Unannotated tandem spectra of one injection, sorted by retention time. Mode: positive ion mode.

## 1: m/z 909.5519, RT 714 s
909.5477   0.81; 633.2523   0.07; 632.2560   0.46; 631.2531   1.00; 613.2407   0.06; 587.2667   0.07; 582.2088   0.04; 581.2162   0.14; 556.2377   0.06; 555.2348   0.09

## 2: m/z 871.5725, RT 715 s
871.5726   1.00; 595.2827   0.03; 594.2802   0.17; 593.2753   0.45; 592.2678   0.19; 551.2956   0.04; 550.2897   0.22; 549.2869   0.59; 534.2598   0.07; 533.2562   0.17

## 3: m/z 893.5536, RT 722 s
893.5543   0.33; 616.2610   0.10; 615.2570   0.31; 541.2466   0.06; 540.2458   0.37; 539.2425   1.00

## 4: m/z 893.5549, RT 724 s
893.5543   0.39; 616.2594   0.11; 615.2570   0.30; 614.2528   0.04; 583.2317   0.04; 541.2486   0.11; 540.2452   0.40; 539.2425   1.00

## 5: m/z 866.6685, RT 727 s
866.6686   0.11; 594.2795   0.17; 593.2755   1.00; 592.2685   0.47; 534.2591   0.07; 533.2550   0.44

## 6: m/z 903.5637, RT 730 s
903.5639   1.00; 901.5453   0.27; 886.5587   0.14; 624.2518   0.16; 623.2483   0.47; 607.2855   0.18; 606.2845   0.45; 563.2302   0.24; 521.2493   0.17; 520.2464   0.44

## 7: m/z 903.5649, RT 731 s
903.5618   1.00; 886.5593   0.13; 607.2872   0.20; 606.2839   0.51; 548.2756   0.10; 521.2504   0.16; 520.2475   0.47; 519.2399   0.14; 492.2507   0.09; 460.2254   0.09

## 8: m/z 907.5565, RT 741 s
907.5578   0.58; 904.5701   0.22; 863.5672   0.25; 661.3043   0.22; 630.2601   0.22; 629.2597   0.53; 628.2529   0.43; 586.2718   0.42; 585.2699   1.00; 584.2639   0.85

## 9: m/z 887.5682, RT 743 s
887.5681   1.00; 870.5577   0.01; 855.5411   0.01; 828.5383   0.01; 827.5425   0.02; 611.2445   0.01; 609.2684   0.02; 593.2792   0.01; 592.2691   0.01; 575.2634   0.02

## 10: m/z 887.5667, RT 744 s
887.5665   1.00; 869.5571   0.01; 827.5568   0.02; 610.2712   0.02; 609.2670   0.04; 608.2617   0.02; 593.2813   0.01; 591.2693   0.02; 575.2693   0.01; 533.2578   0.01

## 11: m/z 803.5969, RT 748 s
803.5952   1.00; 801.5880   0.06; 800.5283   0.12; 641.5523   0.08; 640.5484   0.38; 639.5439   0.89; 617.4579   0.07; 205.0506   0.04; 188.0418   0.06; 187.0377   0.62

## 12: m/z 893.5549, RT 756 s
893.5535   0.56; 891.5587   0.05; 890.5846   0.08; 616.2599   0.22; 615.2579   0.44; 613.2606   0.08; 612.2571   0.10; 583.2401   0.07; 540.2457   0.33; 539.2416   1.00

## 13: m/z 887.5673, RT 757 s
887.5632   0.28; 885.5549   1.00; 607.2933   0.11; 576.2709   0.06; 575.2634   0.17; 564.3031   0.07; 563.3019   0.18; 539.2397   0.05; 533.2522   0.05

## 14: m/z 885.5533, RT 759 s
885.5524   1.00; 825.5258   0.02; 612.2599   0.01; 609.2774   0.02; 608.2935   0.02; 607.2902   0.05; 606.2847   0.02; 575.2620   0.01; 563.3062   0.02; 533.2554   0.02

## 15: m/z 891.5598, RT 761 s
891.5637   0.69; 888.5789   0.21; 887.5665   0.17; 849.5522   0.17; 614.2701   0.37; 613.2636   1.00; 612.2589   0.85; 572.2591   0.14; 571.2538   0.36; 569.2441   0.14

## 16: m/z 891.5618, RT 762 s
891.5639   0.61; 888.5760   0.18; 849.5517   0.18; 614.2684   0.29; 613.2645   1.00; 612.2585   0.94; 571.2538   0.31; 570.2458   0.14; 569.2704   0.12; 569.2461   0.12

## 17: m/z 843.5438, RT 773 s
843.5389   0.24; 567.2510   0.10; 566.2471   0.34; 565.2454   1.00; 564.2361   0.04; 521.2545   0.11; 504.2469   0.17; 503.2451   0.46

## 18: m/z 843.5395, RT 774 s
843.5425   0.18; 567.2502   0.06; 566.2477   0.38; 565.2447   1.00; 564.2382   0.04; 521.2531   0.11; 504.2470   0.16; 503.2441   0.45

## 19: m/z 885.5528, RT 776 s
885.5504   0.70; 609.2606   0.09; 608.2582   0.39; 607.2548   1.00; 606.2462   0.34; 605.2388   0.07; 579.2609   0.07; 548.2373   0.25; 547.2335   0.67; 545.2182   0.08

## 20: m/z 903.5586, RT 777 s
887.5613   0.06; 886.5575   0.11; 630.2398   0.14; 629.2367   0.47; 608.2626   0.06; 607.2563   0.07; 597.2099   0.10; 554.2238   0.27; 553.2214   1.00; 537.2471   0.05

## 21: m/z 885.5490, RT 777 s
885.5504   0.64; 609.2590   0.11; 608.2579   0.39; 607.2543   1.00; 606.2472   0.36; 605.2380   0.07; 579.2595   0.07; 548.2371   0.26; 547.2335   0.76; 545.2191   0.09

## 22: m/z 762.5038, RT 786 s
762.5041   0.91; 759.4743   0.16; 720.4662   0.23; 719.4617   0.52; 622.4886   0.39; 621.4850   0.83; 600.5057   0.27; 599.5031   0.49; 164.0096   1.00; 120.9675   0.36

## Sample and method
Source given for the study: food metagenome
Mass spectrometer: maXis
This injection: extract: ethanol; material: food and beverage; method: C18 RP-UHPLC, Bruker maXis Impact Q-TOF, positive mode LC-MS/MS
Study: Global Foodomics dataset 3500
